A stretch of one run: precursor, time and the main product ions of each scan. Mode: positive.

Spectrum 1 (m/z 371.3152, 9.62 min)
#1 [59.0627,39]
#2 [111.0486,5]
#3 [116.9680,35]
#4 [129.0576,13]
#5 [134.9782,7]
#6 [184.8580,8]
#7 [195.0355,100]
#8 [208.8749,8]
#9 [232.9825,5]
#10 [268.2698,16]
#11 [268.9424,9]
#12 [269.9922,5]
#13 [310.9796,39]
#14 [311.0047,6]
#15 [326.3398,8]
#16 [329.0053,20]
#17 [329.0266,7]
#18 [353.2651,5]
#19 [354.1968,5]
#20 [354.2419,9]
#21 [354.3495,15]
#22 [354.3750,19]

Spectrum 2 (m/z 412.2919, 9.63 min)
#1 [59.0540,16]
#2 [59.0666,5]
#3 [87.0449,16]
#4 [117.0943,10]
#5 [145.0857,4]
#6 [175.1359,12]
#7 [195.0366,8]
#8 [203.1285,15]
#9 [217.0172,24]
#10 [218.0222,26]
#11 [232.9810,18]
#12 [233.1703,14]
#13 [250.9894,6]
#14 [293.0025,18]
#15 [310.9799,17]
#16 [311.0139,6]
#17 [352.0353,7]
#18 [367.2674,14]
#19 [371.1607,6]
#20 [395.2685,100]
#21 [395.3473,8]
#22 [395.3933,6]

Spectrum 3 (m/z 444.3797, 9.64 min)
#1 [59.0628,33]
#2 [71.0870,3]
#3 [121.0699,4]
#4 [133.0896,5]
#5 [165.0892,5]
#6 [175.1363,4]
#7 [185.1134,17]
#8 [185.1247,4]
#9 [220.9175,4]
#10 [250.1782,9]
#11 [269.2124,4]
#12 [277.2219,5]
#13 [297.2635,6]
#14 [315.1826,52]
#15 [384.1330,3]
#16 [384.2202,5]
#17 [399.2448,8]
#18 [409.3681,19]
#19 [427.3062,100]
#20 [427.3582,12]
#21 [427.3845,22]
#22 [444.3740,67]

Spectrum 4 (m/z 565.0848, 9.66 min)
#1 [116.9685,3]
#2 [195.0357,23]
#3 [268.9500,2]
#4 [310.9979,6]
#5 [329.0051,17]
#6 [353.0434,2]
#7 [369.8694,3]
#8 [371.0545,100]
#9 [548.3290,3]
#10 [565.0862,9]

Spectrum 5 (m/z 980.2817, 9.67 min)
#1 [147.0655,2]
#2 [207.0319,2]
#3 [221.0844,10]
#4 [266.9989,1]
#5 [281.0515,19]
#6 [295.1033,4]
#7 [299.0619,3]
#8 [326.9659,1]
#9 [341.0180,10]
#10 [355.0700,23]
#11 [359.0284,1]
#12 [369.1214,3]
#13 [400.9827,1]
#14 [415.0363,6]
#15 [429.0881,34]
#16 [489.0548,1]
#17 [503.1071,30]
#18 [577.1246,1]
#19 [725.1608,1]
#20 [963.2489,6]
#21 [977.1255,2]
#22 [980.2731,100]

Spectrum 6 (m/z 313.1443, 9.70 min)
#1 [59.0612,3]
#2 [91.0551,100]
#3 [105.0288,2]
#4 [119.0917,4]
#5 [149.0235,85]
#6 [204.1118,2]
#7 [205.0838,27]
#8 [209.9050,4]
#9 [210.8599,3]
#10 [239.0651,8]
#11 [239.0765,2]
#12 [295.1887,5]
#13 [296.1864,13]
#14 [296.1984,3]
#15 [296.2299,3]
#16 [313.1429,51]

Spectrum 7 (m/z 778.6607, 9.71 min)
#1 [193.0179,2]
#2 [209.0121,3]
#3 [221.0479,15]
#4 [237.0429,8]
#5 [461.2943,3]
#6 [473.3312,16]
#7 [479.3109,3]
#8 [489.3240,3]
#9 [491.3417,11]
#10 [507.4411,8]
#11 [521.4488,4]
#12 [522.5257,6]
#13 [533.4553,3]
#14 [535.4704,3]
#15 [547.4691,4]
#16 [725.6159,5]
#17 [731.5783,3]
#18 [743.6182,100]
#19 [760.7476,4]
#20 [761.6328,17]
#21 [778.6667,89]

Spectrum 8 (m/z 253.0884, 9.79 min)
#1 [59.0629,37]
#2 [88.9380,3]
#3 [116.9687,60]
#4 [134.9790,5]
#5 [152.9904,2]
#6 [195.0364,100]
#7 [253.0897,11]

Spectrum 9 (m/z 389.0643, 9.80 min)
#1 [116.9682,25]
#2 [134.9789,4]
#3 [195.0364,100]
#4 [371.0542,19]
#5 [389.0647,8]

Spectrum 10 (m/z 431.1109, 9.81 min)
#1 [116.9680,14]
#2 [134.9784,3]
#3 [195.0361,61]
#4 [237.0828,100]
#5 [431.1141,11]

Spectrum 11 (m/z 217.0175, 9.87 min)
#1 [55.0585,1]
#2 [57.9362,1]
#3 [83.0508,3]
#4 [98.9763,3]
#5 [101.0610,2]
#6 [111.0444,2]
#7 [115.9634,3]
#8 [116.9754,2]
#9 [127.0749,1]
#10 [130.9101,1]
#11 [133.9755,4]
#12 [135.0061,1]
#13 [143.9755,1]
#14 [155.0706,10]
#15 [157.0104,2]
#16 [157.9770,3]
#17 [158.0119,3]
#18 [173.0789,9]
#19 [175.9838,8]
#20 [193.9875,1]
#21 [199.0949,1]
#22 [217.0182,100]

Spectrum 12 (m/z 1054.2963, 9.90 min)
#1 [147.0652,1]
#2 [207.0323,2]
#3 [221.0846,9]
#4 [266.9991,1]
#5 [281.0515,14]
#6 [295.1034,5]
#7 [299.0624,2]
#8 [341.0188,6]
#9 [355.0703,30]
#10 [359.0282,1]
#11 [369.1226,3]
#12 [400.9839,1]
#13 [415.0370,5]
#14 [429.0893,22]
#15 [489.0545,1]
#16 [503.1076,20]
#17 [577.1260,6]
#18 [799.1843,1]
#19 [1021.2371,1]
#20 [1037.2704,8]
#21 [1050.9073,2]
#22 [1054.2946,100]

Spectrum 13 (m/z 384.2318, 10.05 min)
#1 [59.0510,2]
#2 [59.0611,1]
#3 [81.0706,1]
#4 [117.0924,2]
#5 [143.0838,1]
#6 [175.1306,2]
#7 [195.0387,1]
#8 [233.1785,1]
#9 [237.0847,1]
#10 [238.9968,1]
#11 [251.1902,1]
#12 [282.9264,1]
#13 [288.9371,1]
#14 [308.2203,1]
#15 [309.2036,2]
#16 [324.0160,1]
#17 [324.0539,1]
#18 [327.2245,1]
#19 [366.2260,1]
#20 [367.2715,19]
#21 [367.3144,1]
#22 [384.2352,100]

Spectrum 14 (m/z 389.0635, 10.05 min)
#1 [116.9681,25]
#2 [134.9785,4]
#3 [195.0363,100]
#4 [371.0541,21]
#5 [389.0640,7]

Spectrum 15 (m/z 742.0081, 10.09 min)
#1 [576.8481,2]
#2 [577.8535,29]
#3 [659.9304,13]
#4 [706.6805,2]
#5 [742.0093,100]

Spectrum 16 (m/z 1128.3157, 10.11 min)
#1 [147.0652,1]
#2 [207.0324,1]
#3 [221.0847,7]
#4 [266.9994,1]
#5 [281.0518,8]
#6 [295.1039,4]
#7 [299.0615,1]
#8 [341.0185,4]
#9 [355.0705,21]
#10 [369.1225,3]
#11 [400.9861,1]
#12 [415.0372,3]
#13 [429.0894,23]
#14 [489.0546,1]
#15 [503.1085,11]
#16 [577.1270,4]
#17 [651.1458,2]
#18 [873.2040,1]
#19 [1095.2584,1]
#20 [1111.2920,9]
#21 [1124.6907,2]
#22 [1128.3147,100]

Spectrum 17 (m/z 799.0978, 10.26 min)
#1 [217.0177,50]
#2 [411.0452,100]
#3 [509.4578,3]
#4 [511.4648,3]
#5 [523.4640,3]
#6 [525.4901,6]
#7 [538.4882,6]
#8 [539.4941,6]
#9 [552.5168,2]
#10 [587.0516,8]
#11 [605.0728,31]
#12 [799.1094,13]

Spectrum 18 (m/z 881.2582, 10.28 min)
#1 [575.7886,1]
#2 [576.8009,9]
#3 [576.8220,4]
#4 [577.8114,17]
#5 [578.8188,14]
#6 [579.8189,11]
#7 [580.8318,1]
#8 [580.8471,4]
#9 [581.8648,1]
#10 [607.8433,1]
#11 [608.8629,5]
#12 [609.8727,8]
#13 [610.8768,7]
#14 [611.8600,4]
#15 [611.8780,1]
#16 [611.9002,1]
#17 [626.9985,3]
#18 [878.4135,2]
#19 [881.2640,100]

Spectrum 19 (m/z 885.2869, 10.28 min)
#1 [579.8230,2]
#2 [580.8289,37]
#3 [581.8374,21]
#4 [612.8886,19]
#5 [613.8898,9]
#6 [614.8828,2]
#7 [630.9987,1]
#8 [885.2925,100]

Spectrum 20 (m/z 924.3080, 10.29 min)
#1 [59.0631,6]
#2 [445.1115,4]
#3 [839.6987,14]
#4 [864.3362,4]
#5 [888.0752,3]
#6 [888.8661,5]
#7 [891.2219,4]
#8 [891.2416,9]
#9 [905.8829,3]
#10 [906.8878,4]
#11 [924.2956,100]

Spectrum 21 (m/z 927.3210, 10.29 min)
#1 [59.0622,6]
#2 [451.3595,2]
#3 [927.3193,100]

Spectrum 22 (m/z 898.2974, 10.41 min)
#1 [592.8377,2]
#2 [593.8403,15]
#3 [594.8399,16]
#4 [595.8503,13]
#5 [596.8583,7]
#6 [597.8577,1]
#7 [597.8727,2]
#8 [598.8462,2]
#9 [599.4942,3]
#10 [601.5237,5]
#11 [603.5388,2]
#12 [609.8570,5]
#13 [609.8780,6]
#14 [610.8692,8]
#15 [611.8792,8]
#16 [612.8703,2]
#17 [612.8953,3]
#18 [613.8839,2]
#19 [613.9029,1]
#20 [816.7006,1]
#21 [816.7404,1]
#22 [898.2961,100]

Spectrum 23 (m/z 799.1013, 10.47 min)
#1 [217.0185,57]
#2 [411.0471,100]
#3 [524.4602,2]
#4 [587.0656,2]
#5 [605.0767,28]
#6 [781.0840,2]
#7 [799.1003,19]

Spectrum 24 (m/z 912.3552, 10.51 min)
#1 [606.8477,7]
#2 [607.8542,86]
#3 [608.8604,100]
#4 [609.8655,90]
#5 [610.8725,63]
#6 [611.8781,48]
#7 [612.8846,28]
#8 [613.8895,10]
#9 [909.3895,2]

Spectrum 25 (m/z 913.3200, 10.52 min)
#1 [607.8530,3]
#2 [608.8605,39]
#3 [609.8672,43]
#4 [610.8734,37]
#5 [611.8789,24]
#6 [612.8845,14]
#7 [613.8876,6]
#8 [910.3878,1]
#9 [913.3185,100]

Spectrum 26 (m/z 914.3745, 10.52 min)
#1 [608.8596,10]
#2 [609.8656,91]
#3 [610.8718,100]
#4 [611.8783,81]
#5 [612.8842,47]
#6 [613.8903,21]
#7 [614.8911,3]

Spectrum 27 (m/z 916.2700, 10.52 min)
#1 [610.8737,18]
#2 [611.8773,100]
#3 [612.8843,96]
#4 [613.8907,55]
#5 [614.8946,7]
#6 [913.3950,3]

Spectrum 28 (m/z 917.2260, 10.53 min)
#1 [611.8790,23]
#2 [612.8828,100]
#3 [613.8896,76]
#4 [614.8953,14]
#5 [914.3936,3]

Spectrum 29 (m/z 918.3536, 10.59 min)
#1 [611.8994,2]
#2 [612.8845,17]
#3 [613.8891,91]
#4 [614.8962,17]
#5 [918.3461,100]

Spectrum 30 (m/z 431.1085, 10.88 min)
#1 [116.9679,16]
#2 [134.9782,3]
#3 [195.0359,68]
#4 [237.0835,100]
#5 [431.1132,11]

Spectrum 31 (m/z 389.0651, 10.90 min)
#1 [116.9681,27]
#2 [134.9787,4]
#3 [195.0364,100]
#4 [371.0547,20]
#5 [389.0661,7]

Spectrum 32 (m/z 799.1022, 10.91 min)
#1 [217.0176,55]
#2 [411.0458,100]
#3 [587.0626,3]
#4 [605.0742,32]
#5 [799.0971,15]

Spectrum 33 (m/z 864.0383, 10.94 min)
#1 [59.0624,10]
#2 [393.0369,7]
#3 [549.4783,31]
#4 [563.5079,39]
#5 [564.5024,100]
#6 [576.4954,24]
#7 [577.5157,48]
#8 [578.5375,32]
#9 [579.5602,13]
#10 [590.5164,13]
#11 [591.5843,8]
#12 [592.5390,24]
#13 [607.6193,8]
#14 [669.9725,34]
#15 [845.8370,32]

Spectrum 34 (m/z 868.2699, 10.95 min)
#1 [579.5334,69]
#2 [580.5361,100]
#3 [581.5407,16]

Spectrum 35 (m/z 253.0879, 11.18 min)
#1 [59.0634,40]
#2 [88.9374,2]
#3 [116.9685,64]
#4 [134.9790,5]
#5 [152.9896,3]
#6 [195.0365,100]
#7 [253.0901,12]

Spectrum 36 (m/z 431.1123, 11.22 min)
#1 [116.9685,16]
#2 [134.9777,3]
#3 [195.0355,70]
#4 [237.0834,100]
#5 [431.1121,8]

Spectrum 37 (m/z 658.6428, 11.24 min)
#1 [133.0845,2]
#2 [243.2095,4]
#3 [245.2225,2]
#4 [247.2273,3]
#5 [261.2453,2]
#6 [288.2789,3]
#7 [369.3506,39]
#8 [370.3536,100]
#9 [371.3587,72]
#10 [593.3651,2]
#11 [641.4280,3]
#12 [641.4504,4]
#13 [658.6336,24]

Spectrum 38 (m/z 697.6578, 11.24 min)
#1 [59.0622,58]
#2 [211.0690,3]
#3 [354.1911,3]
#4 [369.3463,5]
#5 [426.3162,3]
#6 [455.1939,4]
#7 [503.3997,3]
#8 [512.2316,6]
#9 [580.5533,3]
#10 [582.5277,18]
#11 [582.5490,20]
#12 [600.4648,3]
#13 [600.4752,8]
#14 [620.9968,7]
#15 [662.5932,5]
#16 [679.6341,12]
#17 [680.4458,18]
#18 [680.4918,5]
#19 [680.6556,4]
#20 [697.6516,100]

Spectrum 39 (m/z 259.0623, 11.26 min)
#1 [59.0666,1]
#2 [98.9609,3]
#3 [98.9758,6]
#4 [113.9848,1]
#5 [116.9449,1]
#6 [116.9819,1]
#7 [134.9566,1]
#8 [156.9597,2]
#9 [157.9742,16]
#10 [158.0121,8]
#11 [175.9862,2]
#12 [176.0239,1]
#13 [180.9730,1]
#14 [198.9474,1]
#15 [198.9992,3]
#16 [199.0128,1]
#17 [217.0088,1]
#18 [217.0204,3]
#19 [218.0230,12]
#20 [242.1424,2]
#21 [242.2233,2]
#22 [259.0656,100]

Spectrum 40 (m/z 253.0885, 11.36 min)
#1 [59.0632,42]
#2 [88.9371,2]
#3 [114.9520,2]
#4 [116.9685,64]
#5 [134.9782,6]
#6 [152.9895,2]
#7 [195.0363,100]
#8 [253.0900,13]

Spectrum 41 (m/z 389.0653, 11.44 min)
#1 [116.9682,25]
#2 [134.9784,3]
#3 [195.0365,100]
#4 [371.0554,19]
#5 [389.0661,7]

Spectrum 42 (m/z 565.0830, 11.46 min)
#1 [116.9703,2]
#2 [195.0354,23]
#3 [268.9499,3]
#4 [310.9974,6]
#5 [329.0064,14]
#6 [353.0419,4]
#7 [371.0551,100]
#8 [565.0852,13]

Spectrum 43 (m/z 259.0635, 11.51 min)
#1 [98.9613,2]
#2 [98.9758,4]
#3 [113.9863,1]
#4 [116.9472,1]
#5 [126.9678,1]
#6 [134.9560,1]
#7 [144.9554,1]
#8 [155.9930,1]
#9 [156.9613,1]
#10 [157.9740,14]
#11 [158.0121,7]
#12 [174.0123,1]
#13 [175.9839,1]
#14 [176.9878,1]
#15 [180.9798,1]
#16 [181.9811,1]
#17 [198.9519,2]
#18 [199.0007,3]
#19 [217.0179,6]
#20 [218.0209,11]
#21 [242.1817,1]
#22 [259.0651,100]

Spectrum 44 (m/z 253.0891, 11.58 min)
#1 [59.0631,41]
#2 [88.9370,2]
#3 [116.9682,67]
#4 [134.9783,5]
#5 [152.9891,2]
#6 [195.0363,100]
#7 [253.0891,12]

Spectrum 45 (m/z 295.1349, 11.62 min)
#1 [116.9680,43]
#2 [134.9788,5]
#3 [195.0360,85]
#4 [237.0833,100]
#5 [295.1364,3]

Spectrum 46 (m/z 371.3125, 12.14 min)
#1 [59.0629,47]
#2 [111.0435,3]
#3 [116.9680,43]
#4 [129.0536,9]
#5 [134.9801,4]
#6 [184.8532,3]
#7 [192.8939,2]
#8 [195.0359,100]
#9 [208.8691,3]
#10 [232.9807,5]
#11 [259.1848,2]
#12 [268.2613,13]
#13 [268.9504,9]
#14 [269.9751,3]
#15 [295.0001,2]
#16 [310.9896,42]
#17 [311.0845,3]
#18 [329.0061,30]
#19 [353.0429,7]
#20 [354.2365,6]
#21 [354.3272,3]
#22 [354.3708,14]

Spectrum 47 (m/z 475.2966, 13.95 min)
#1 [195.0369,6]
#2 [239.0009,3]
#3 [239.0873,5]
#4 [251.0473,10]
#5 [259.0621,7]
#6 [295.1926,7]
#7 [307.1086,9]
#8 [313.2070,4]
#9 [332.9593,7]
#10 [353.2476,2]
#11 [354.2502,9]
#12 [355.2122,4]
#13 [363.1728,21]
#14 [390.2247,4]
#15 [393.2903,2]
#16 [414.9601,15]
#17 [415.2391,2]
#18 [419.2351,13]
#19 [429.2783,4]
#20 [440.3237,45]
#21 [458.3300,4]
#22 [475.2923,100]

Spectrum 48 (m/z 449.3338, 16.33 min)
#1 [59.0627,64]
#2 [116.9705,3]
#3 [195.0349,18]
#4 [197.0391,3]
#5 [213.1077,4]
#6 [217.0244,4]
#7 [232.9913,4]
#8 [239.0011,4]
#9 [253.0907,4]
#10 [254.0889,3]
#11 [254.9735,2]
#12 [255.0747,2]
#13 [255.0959,4]
#14 [255.1885,2]
#15 [361.0384,2]
#16 [369.3031,2]
#17 [386.1928,2]
#18 [389.1419,7]
#19 [431.2701,3]
#20 [432.2921,2]
#21 [432.3318,3]
#22 [449.3402,100]

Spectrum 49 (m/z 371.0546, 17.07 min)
#1 [59.0630,20]
#2 [116.9680,39]
#3 [129.0545,3]
#4 [134.9773,4]
#5 [159.0140,2]
#6 [184.8548,2]
#7 [195.0364,79]
#8 [208.8825,4]
#9 [267.0229,2]
#10 [268.2628,7]
#11 [268.9519,10]
#12 [269.9797,2]
#13 [293.0047,3]
#14 [294.9949,2]
#15 [310.9875,43]
#16 [329.0066,28]
#17 [353.0431,7]
#18 [354.2069,4]
#19 [354.3710,7]
#20 [371.0562,100]

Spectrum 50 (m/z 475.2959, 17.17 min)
#1 [195.0355,4]
#2 [237.0823,2]
#3 [239.0002,3]
#4 [239.0881,6]
#5 [251.0444,7]
#6 [259.0638,6]
#7 [295.1934,9]
#8 [307.1076,9]
#9 [313.2020,2]
#10 [332.9614,6]
#11 [354.2537,4]
#12 [355.2145,6]
#13 [363.1705,18]
#14 [390.2205,2]
#15 [414.9615,15]
#16 [415.1512,2]
#17 [419.2346,9]
#18 [429.2825,2]
#19 [440.3223,37]
#20 [458.3286,2]
#21 [458.3408,2]
#22 [475.2910,100]

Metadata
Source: Homo sapiens
Material: lipid standards
Method: positive mode
Run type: standard
Title: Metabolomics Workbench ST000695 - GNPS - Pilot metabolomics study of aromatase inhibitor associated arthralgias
